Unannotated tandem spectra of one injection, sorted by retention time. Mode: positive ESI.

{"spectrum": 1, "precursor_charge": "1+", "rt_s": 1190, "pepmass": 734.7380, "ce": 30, "msms": [[85.482,250],[88.112,577],[102.128,1000]]}

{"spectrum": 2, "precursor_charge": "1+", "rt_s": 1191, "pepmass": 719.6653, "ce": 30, "msms": [[88.112,1000],[89.985,149],[107.264,151],[136.775,144]]}

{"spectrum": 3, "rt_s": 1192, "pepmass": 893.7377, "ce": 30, "msms": [[95.085,499],[107.086,259],[109.101,231],[111.117,219],[121.101,208],[123.117,272],[144.157,217],[149.132,274],[166.902,203],[317.209,226],[575.501,341],[576.505,611],[577.527,323],[578.527,474],[590.521,787],[604.525,230],[893.730,1000]]}

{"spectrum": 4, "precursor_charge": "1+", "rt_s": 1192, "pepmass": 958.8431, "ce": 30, "msms": [[102.128,639],[185.795,477],[360.688,545],[498.421,435],[551.504,1000]]}

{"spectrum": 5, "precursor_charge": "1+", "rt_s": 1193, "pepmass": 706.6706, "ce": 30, "msms": [[74.457,724],[176.259,795],[279.961,752],[327.295,860],[495.266,1000]]}

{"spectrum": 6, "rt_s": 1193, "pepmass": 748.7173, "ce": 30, "msms": [[88.112,1000],[102.127,967],[103.838,134],[169.129,130],[177.506,133]]}

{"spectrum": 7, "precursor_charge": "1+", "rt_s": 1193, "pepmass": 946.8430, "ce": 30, "msms": [[282.270,771],[283.812,849],[587.506,963],[601.501,833],[663.464,811],[684.851,824],[708.243,944],[777.620,1000]]}

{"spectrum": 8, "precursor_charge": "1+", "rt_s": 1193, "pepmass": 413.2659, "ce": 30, "msms": [[69.100,130],[77.064,130],[88.112,285],[102.128,174],[301.142,261],[413.263,1000]]}

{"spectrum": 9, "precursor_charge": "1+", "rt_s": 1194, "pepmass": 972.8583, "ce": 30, "msms": [[102.128,1000],[430.451,651],[544.556,812],[565.514,775],[603.516,779],[630.226,751],[917.986,768]]}

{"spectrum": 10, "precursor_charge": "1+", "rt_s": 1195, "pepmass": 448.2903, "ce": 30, "msms": [[56.124,75],[59.060,86],[88.112,1000],[102.128,157],[134.248,71],[139.308,73],[148.270,79],[177.431,78],[390.508,81]]}

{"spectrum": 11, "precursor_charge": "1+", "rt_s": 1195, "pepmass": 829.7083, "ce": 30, "msms": [[86.881,420],[91.115,462],[95.085,650],[139.046,421],[184.073,1000],[575.431,428]]}

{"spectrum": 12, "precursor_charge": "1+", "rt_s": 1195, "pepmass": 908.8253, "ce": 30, "msms": [[95.085,862],[369.250,761],[603.525,963],[682.428,1000],[770.739,796],[889.735,878]]}

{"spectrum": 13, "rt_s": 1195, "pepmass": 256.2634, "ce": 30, "msms": [[153.820,98],[194.008,90],[256.264,1000]]}

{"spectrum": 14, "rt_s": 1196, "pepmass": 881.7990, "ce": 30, "msms": [[95.085,835],[109.101,875],[121.101,1000],[201.165,545],[561.481,931],[562.489,639],[563.498,667],[564.513,812]]}

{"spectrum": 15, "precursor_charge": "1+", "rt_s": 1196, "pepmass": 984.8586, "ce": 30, "msms": [[109.037,55],[121.101,80],[149.133,49],[212.945,60],[282.279,85],[296.293,64],[310.309,314],[430.493,61],[439.819,61],[563.501,159],[577.518,1000],[578.521,144],[591.539,68]]}

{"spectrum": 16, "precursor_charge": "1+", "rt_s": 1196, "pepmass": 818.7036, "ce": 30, "msms": [[94.413,610],[113.551,623],[150.242,629],[184.073,1000],[200.338,880],[545.252,651],[559.447,590]]}

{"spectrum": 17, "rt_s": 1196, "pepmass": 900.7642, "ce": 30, "msms": [[95.085,765],[109.101,381],[123.116,440],[151.927,472],[184.073,1000],[533.874,518],[900.759,490]]}

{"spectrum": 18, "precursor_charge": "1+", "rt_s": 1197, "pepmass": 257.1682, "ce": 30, "msms": [[55.932,127],[67.001,125],[241.805,119],[257.167,1000]]}

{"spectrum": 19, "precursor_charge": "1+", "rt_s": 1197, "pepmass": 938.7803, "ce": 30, "msms": [[102.128,381],[171.205,330],[603.533,1000],[938.784,750]]}

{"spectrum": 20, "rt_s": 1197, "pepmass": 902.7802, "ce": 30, "msms": [[95.086,989],[97.101,453],[105.070,397],[107.085,508],[109.101,951],[119.085,428],[121.102,712],[129.880,319],[131.086,499],[147.117,366],[173.133,539],[184.074,396],[277.218,570],[325.274,383],[392.068,351],[587.505,1000],[589.508,656],[591.540,472],[603.505,907],[615.511,538],[617.524,902]]}

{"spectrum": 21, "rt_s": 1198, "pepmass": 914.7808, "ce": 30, "msms": [[109.101,167],[115.080,110],[135.118,106],[184.073,1000],[390.387,112],[603.528,252],[798.671,132]]}

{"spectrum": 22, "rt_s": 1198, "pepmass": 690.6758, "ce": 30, "msms": [[81.070,538],[83.085,873],[85.101,431],[88.112,550],[95.086,830],[97.101,479],[102.127,550],[107.026,437],[109.101,1000],[111.116,368],[123.117,677],[272.723,443],[328.406,391],[362.896,418],[395.813,414],[621.689,383]]}

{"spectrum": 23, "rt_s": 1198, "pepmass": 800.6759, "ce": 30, "msms": [[88.112,428],[184.074,1000],[362.223,376],[491.831,326],[544.368,293]]}

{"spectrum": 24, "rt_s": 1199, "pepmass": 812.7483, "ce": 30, "msms": [[88.112,1000],[168.861,62],[185.184,73],[417.666,86]]}

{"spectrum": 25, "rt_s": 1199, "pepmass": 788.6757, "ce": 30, "msms": [[95.085,562],[121.102,387],[184.074,1000],[189.163,369],[279.016,292],[503.412,564],[525.669,283],[547.472,879],[586.196,303]]}

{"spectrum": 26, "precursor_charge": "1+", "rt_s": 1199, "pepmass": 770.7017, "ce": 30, "msms": [[84.953,623],[184.073,1000],[250.252,695],[488.375,772],[585.651,893]]}

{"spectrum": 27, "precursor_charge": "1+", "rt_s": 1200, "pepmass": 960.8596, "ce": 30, "msms": [[101.572,612],[102.128,1000],[452.483,768],[811.455,668]]}

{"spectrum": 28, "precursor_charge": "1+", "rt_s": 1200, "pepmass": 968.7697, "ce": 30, "msms": [[105.069,519],[107.086,445],[109.101,337],[117.070,414],[119.085,563],[121.101,560],[129.071,174],[131.086,595],[133.101,433],[135.117,261],[143.085,120],[145.101,504],[147.117,258],[149.133,162],[150.080,91],[157.101,187],[159.117,449],[161.133,353],[163.148,246],[171.117,122],[173.133,311],[175.148,155],[185.133,125],[187.150,221],[189.163,108],[197.134,128],[201.164,415],[267.211,149],[285.222,201],[287.238,161],[361.275,257],[363.289,231],[645.486,215],[647.506,304],[649.517,1000],[766.977,98]]}

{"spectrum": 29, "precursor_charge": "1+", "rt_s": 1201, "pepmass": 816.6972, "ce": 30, "msms": [[92.975,400],[93.070,842],[95.085,789],[96.089,461],[97.101,617],[107.085,435],[109.101,887],[121.102,1000],[122.104,421],[135.116,392],[184.074,907],[189.121,403],[325.276,559],[326.277,446],[427.009,367],[519.436,533],[547.467,407],[549.491,393],[559.467,634],[585.482,445],[586.494,506]]}

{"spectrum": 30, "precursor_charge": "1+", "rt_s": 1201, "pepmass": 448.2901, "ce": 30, "msms": [[50.155,70],[53.841,69],[72.257,77],[83.419,67],[88.112,1000],[88.678,65],[102.128,202],[131.324,70],[136.503,72],[138.427,73],[310.700,83]]}

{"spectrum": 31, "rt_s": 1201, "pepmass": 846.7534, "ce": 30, "msms": [[94.074,492],[184.073,1000],[514.175,611],[604.724,507]]}

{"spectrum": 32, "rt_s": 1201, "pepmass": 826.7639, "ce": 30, "msms": [[95.085,801],[102.128,832],[135.117,960],[173.131,583],[184.073,1000],[507.445,709],[535.479,741]]}

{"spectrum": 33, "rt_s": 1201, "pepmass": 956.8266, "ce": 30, "msms": [[188.137,588],[209.958,639],[237.014,656],[452.849,595],[617.552,1000],[669.584,607]]}

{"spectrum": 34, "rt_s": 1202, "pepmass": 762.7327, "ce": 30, "msms": [[88.112,1000]]}

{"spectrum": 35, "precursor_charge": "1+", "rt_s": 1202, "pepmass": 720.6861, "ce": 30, "msms": [[122.867,887],[276.702,888],[326.103,887],[376.863,931],[410.102,955],[537.289,1000]]}

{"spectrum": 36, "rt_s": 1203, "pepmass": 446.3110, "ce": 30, "msms": [[88.112,1000],[102.128,360],[303.049,82],[402.147,88]]}

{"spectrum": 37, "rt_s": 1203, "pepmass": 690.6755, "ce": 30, "msms": [[81.070,412],[88.112,740],[95.085,732],[108.976,402],[109.101,1000],[123.117,466],[154.053,451],[157.075,380],[165.165,568],[184.074,585],[245.226,423]]}

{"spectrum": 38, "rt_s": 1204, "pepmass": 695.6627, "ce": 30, "msms": [[81.895,643],[88.112,1000],[97.101,786],[204.065,591],[222.909,584],[583.876,624],[656.701,640]]}

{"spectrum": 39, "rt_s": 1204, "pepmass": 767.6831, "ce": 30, "msms": [[88.112,1000],[95.085,666],[102.127,874],[589.742,588]]}

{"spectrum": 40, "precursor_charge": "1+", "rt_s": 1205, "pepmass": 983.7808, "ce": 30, "msms": [[230.822,684],[248.038,743],[310.311,970],[558.563,1000],[575.548,939]]}

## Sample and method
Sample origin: Caenorhabditis elegans
Instrument: Thermo Orbitrap ID-X Tribrid
Time: day 1 adult
Method: positive mode lipidomics, C18
Genotype: wild type
Medium: NGM plates with OP50, 51 mM NaCl
Material: whole worms (day 1 adults)
Run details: sample source: C.Elegans tissue
Dataset: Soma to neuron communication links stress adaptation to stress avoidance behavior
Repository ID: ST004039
